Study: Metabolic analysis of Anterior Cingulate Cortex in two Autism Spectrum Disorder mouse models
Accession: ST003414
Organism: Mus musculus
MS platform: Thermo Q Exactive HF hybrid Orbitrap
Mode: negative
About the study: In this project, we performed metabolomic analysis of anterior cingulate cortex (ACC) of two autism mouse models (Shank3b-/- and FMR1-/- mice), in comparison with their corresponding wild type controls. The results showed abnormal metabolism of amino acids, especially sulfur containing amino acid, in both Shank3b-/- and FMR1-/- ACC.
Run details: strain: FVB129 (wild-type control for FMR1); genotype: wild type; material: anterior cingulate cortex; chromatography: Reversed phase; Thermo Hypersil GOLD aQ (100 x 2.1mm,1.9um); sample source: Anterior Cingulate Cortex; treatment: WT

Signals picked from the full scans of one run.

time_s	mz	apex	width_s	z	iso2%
401	235.0435	1.4e5	2	-	-
402	236.0363	1.8e5	3	-	-
403	236.0403	2.3e5	7	-	-
403	116.9329	1.9e5	5	-	-
403	235.0421	1.5e5	7	-	-
403	115.9253	1.0e5	10	-	-
403	116.9519	1.8e5	4	-	-
403	260.1871	1.2e5	14	-	-
404	235.9051	2.0e5	2	-	-
404	234.9077	1.2e5	2	-	-
404	234.9140	1.1e5	3	-	-
405	115.9438	1.3e5	4	-	-
408	236.0367	2.1e5	6	1	-
408	235.0385	1.3e5	6	-	-
408	235.9131	1.2e5	3	-	-
409	171.0126	3.1e5	4	1	-
409	116.9071	1.7e5	2	-	-
409	115.8996	1.2e5	4	-	-
410	234.9087	1.3e5	4	-	-
410	826.2693	1.1e5	7	2	-
411	115.8981	1.4e5	5	-	-
412	235.0424	1.4e5	2	-	-
412	115.9443	1.3e5	3	-	-
413	235.9109	2.0e5	2	-	-
413	235.9086	2.3e5	10	-	-
414	236.0360	1.7e5	2	-	-
414	116.9065	1.9e5	7	-	-
414	115.8989	1.5e5	10	-	-
415	100.9339	6.5e5	36	-	-
415	235.9118	1.8e5	5	-	-
416	115.9426	1.4e5	3	-	-
417	235.0442	1.1e5	2	-	-
417	236.0428	1.6e5	2	-	-
417	134.0477	1.3e5	5	-	-
419	399.2369	3.4e5	4	1	-
419	116.9056	1.9e5	4	-	-
420	344.1834	1.1e5	5	-	-
421	235.9878	1.8e5	10	1	-
421	129.0561	6.2e5	140	-	-
422	273.1574	1.2e5	4	-	-
422	115.9441	1.4e5	1	-	-
423	116.9332	1.1e5	10	-	-
423	115.9430	1.5e5	9	-	-
424	160.9388	2.0e5	3	-	-
425	115.9242	1.1e5	4	-	-
426	236.0431	1.5e5	4	-	-
426	235.9071	2.2e5	9	-	-
426	234.9097	1.4e5	8	-	-
427	235.0397	1.3e5	12	-	-
427	235.9628	1.2e5	4	-	-
428	784.1520	7.0e5	4	-	-
428	115.9246	1.5e5	7	-	-
428	116.9511	1.9e5	5	-	-
428	391.5720	1.4e5	5	2	-
429	785.1549	2.1e5	4	-	-
429	159.1030	2.7e5	5	1	-
429	255.2274	1.7e5	4	-	-
430	236.0385	2.2e5	8	-	-
430	419.7084	1.8e5	5	2	-
430	116.9334	1.3e5	5	-	-
430	115.9252	1.1e5	3	-	-
430	235.9877	1.7e5	10	-	-
430	116.9333	1.1e5	8	-	-
431	235.9118	1.7e5	6	-	-
431	116.9526	1.7e5	5	-	-
431	115.9445	1.4e5	5	-	-
431	235.0440	1.2e5	3	-	-
431	116.9068	1.7e5	2	-	-
431	115.8994	1.4e5	4	-	-
433	236.0368	1.9e5	10	-	-
433	201.1136	1.7e5	7	-	-
435	236.0425	2.0e5	2	-	-
438	115.8995	1.2e5	4	-	-
438	234.9141	9.9e4	2	-	-
439	257.2399	1.1e5	553	-	-
441	235.9079	2.1e5	10	-	-
441	115.8981	1.6e5	5	-	-
441	100.9263	4.2e5	193	-	-
442	115.9436	1.5e5	4	-	-
443	100.9339	7.2e5	30	-	-
444	115.9251	1.1e5	4	-	-
446	135.0456	2.3e5	7	1	-
446	255.2275	1.8e5	5	-	-
447	236.0403	2.1e5	16	-	-
447	116.9523	1.7e5	7	-	-
447	115.9439	1.5e5	4	-	-
448	235.9113	1.8e5	9	-	-
449	235.0385	1.1e5	4	-	-
449	100.9339	6.9e5	4	-	-
450	235.9110	1.8e5	2	-	-
450	116.9069	1.6e5	5	-	-
450	116.9054	1.7e5	4	1	-
450	115.8984	1.6e5	3	-	-
450	236.0438	1.1e5	3	-	-
451	255.2277	1.7e5	2	-	-
452	455.0984	1.0e5	4	-	-
453	115.9434	1.7e5	10	-	-
455	116.9527	1.5e5	2	-	-
455	115.9446	1.4e5	2	-	-
456	235.0385	1.1e5	3	-	-
